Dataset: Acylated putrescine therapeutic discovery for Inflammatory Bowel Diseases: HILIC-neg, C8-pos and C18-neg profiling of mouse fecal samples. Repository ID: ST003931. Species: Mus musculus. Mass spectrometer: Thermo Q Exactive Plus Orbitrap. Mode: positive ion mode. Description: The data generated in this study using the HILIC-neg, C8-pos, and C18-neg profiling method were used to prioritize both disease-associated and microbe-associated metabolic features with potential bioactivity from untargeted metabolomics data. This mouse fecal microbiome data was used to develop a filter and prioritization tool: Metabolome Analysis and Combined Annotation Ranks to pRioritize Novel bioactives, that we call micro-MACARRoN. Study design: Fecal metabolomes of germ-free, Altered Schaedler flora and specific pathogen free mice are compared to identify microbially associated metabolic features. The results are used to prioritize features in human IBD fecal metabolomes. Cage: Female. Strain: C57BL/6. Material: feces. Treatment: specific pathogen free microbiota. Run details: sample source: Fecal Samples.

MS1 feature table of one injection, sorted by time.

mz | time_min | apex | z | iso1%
241.179 | 3.74 | 3.1e5 | - | -
553.337 | 3.74 | 7.9e5 | - | -
422.290 | 3.74 | 7.7e5 | - | -
651.386 | 3.74 | 5.8e5 | 1 | 48
339.177 | 3.74 | 5.5e5 | - | -
573.291 | 3.75 | 1.1e6 | 1 | 45
523.373 | 3.75 | 6.3e5 | - | -
834.576 | 3.75 | 4.1e5 | - | -
331.284 | 3.75 | 4.1e5 | - | -
548.325 | 3.75 | 1.5e6 | 1 | 38
319.190 | 3.75 | 1.4e6 | 1 | 23
514.291 | 3.75 | 5.6e5 | - | -
223.063 | 3.75 | 5.5e5 | - | -
571.348 | 3.75 | 5.5e5 | - | -
369.242 | 3.75 | 4.4e5 | - | -
359.182 | 3.75 | 4.4e5 | - | -
458.347 | 3.75 | 4.4e5 | - | -
1062.676 | 3.75 | 3.7e5 | - | -
273.206 | 3.75 | 3.5e5 | - | -
643.904 | 3.75 | 3.1e5 | - | -
492.314 | 3.75 | 3.0e5 | - | -
456.285 | 3.76 | 1.7e6 | 1 | 24
425.290 | 3.76 | 7.5e5 | - | -
303.169 | 3.76 | 7.4e5 | - | -
399.322 | 3.76 | 7.2e5 | - | -
376.261 | 3.76 | 5.9e5 | 2 | 59
538.280 | 3.76 | 5.4e5 | - | -
415.321 | 3.76 | 4.5e5 | - | -
529.294 | 3.76 | 3.5e5 | - | -
659.328 | 3.76 | 3.2e5 | - | -
478.266 | 3.76 | 3.0e5 | - | -
231.159 | 3.76 | 2.9e5 | - | -
489.279 | 3.76 | 1.0e6 | - | -
311.185 | 3.76 | 5.5e5 | - | -
689.345 | 3.76 | 5.3e5 | - | -
657.312 | 3.76 | 5.1e5 | - | -
847.040 | 3.76 | 5.1e5 | - | -
253.143 | 3.76 | 4.8e5 | - | -
384.274 | 3.76 | 4.6e5 | - | -
468.368 | 3.76 | 3.8e5 | - | -
317.172 | 3.76 | 3.7e5 | - | -
288.180 | 3.76 | 3.2e5 | - | -
540.334 | 3.76 | 3.2e5 | - | -
625.322 | 3.76 | 3.1e5 | - | -
1050.681 | 3.76 | 3.0e5 | - | -
498.288 | 3.76 | 1.5e6 | 1 | 24
516.298 | 3.76 | 1.4e6 | 1 | 28
480.278 | 3.76 | 1.1e6 | 1 | 26
798.559 | 3.76 | 7.6e5 | - | -
422.170 | 3.76 | 6.4e5 | - | -
571.309 | 3.76 | 4.3e5 | - | -
1023.601 | 3.76 | 3.8e5 | - | -
227.164 | 3.76 | 3.6e5 | - | -
633.304 | 3.76 | 3.4e5 | - | -
1061.672 | 3.76 | 3.4e5 | - | -
690.462 | 3.77 | 1.3e6 | 1 | 37
245.153 | 3.77 | 6.7e5 | - | -
647.440 | 3.77 | 5.8e5 | - | -
462.267 | 3.77 | 5.0e5 | - | -
365.316 | 3.77 | 3.7e5 | - | -
438.320 | 3.77 | 1.2e6 | - | -
414.321 | 3.77 | 6.6e5 | - | -
734.489 | 3.77 | 6.5e5 | - | -
271.169 | 3.77 | 4.8e5 | - | -
265.180 | 3.77 | 3.8e5 | - | -
469.352 | 3.77 | 3.2e5 | - | -
637.387 | 3.77 | 2.9e5 | - | -
578.311 | 3.78 | 8.1e5 | - | -
420.288 | 3.78 | 7.5e5 | - | -
398.274 | 3.78 | 6.2e5 | 2 | 47
480.331 | 3.78 | 5.1e5 | - | -
797.555 | 3.78 | 1.5e6 | - | -
573.357 | 3.78 | 1.3e6 | 1 | 32
848.587 | 3.78 | 4.6e5 | - | -
227.200 | 3.78 | 3.9e5 | - | -
520.308 | 3.79 | 1.6e6 | 1 | 29
359.326 | 3.79 | 1.2e6 | 1 | 19
602.306 | 3.79 | 7.6e5 | - | -
397.308 | 3.79 | 6.4e5 | - | -
570.384 | 3.79 | 5.1e5 | - | -
616.456 | 3.79 | 4.0e5 | - | -
317.226 | 3.79 | 3.6e5 | - | -
470.330 | 3.79 | 3.5e5 | - | -
538.320 | 3.79 | 3.2e5 | - | -
396.241 | 3.79 | 3.0e5 | - | -
914.564 | 3.79 | 1.6e6 | 1 | 48
853.544 | 3.79 | 1.3e6 | 1 | 63
912.549 | 3.79 | 1.3e6 | 1 | 58
586.379 | 3.79 | 7.1e5 | - | -
846.537 | 3.79 | 7.1e5 | - | -
563.337 | 3.79 | 6.6e5 | - | -
295.190 | 3.79 | 5.8e5 | - | -
282.171 | 3.79 | 5.1e5 | - | -
624.288 | 3.79 | 5.0e5 | - | -
934.491 | 3.79 | 4.3e5 | - | -
242.284 | 3.79 | 4.2e5 | - | -
537.354 | 3.79 | 4.1e5 | - | -
491.335 | 3.79 | 3.8e5 | - | -
630.404 | 3.79 | 3.7e5 | - | -
351.215 | 3.79 | 3.5e5 | - | -
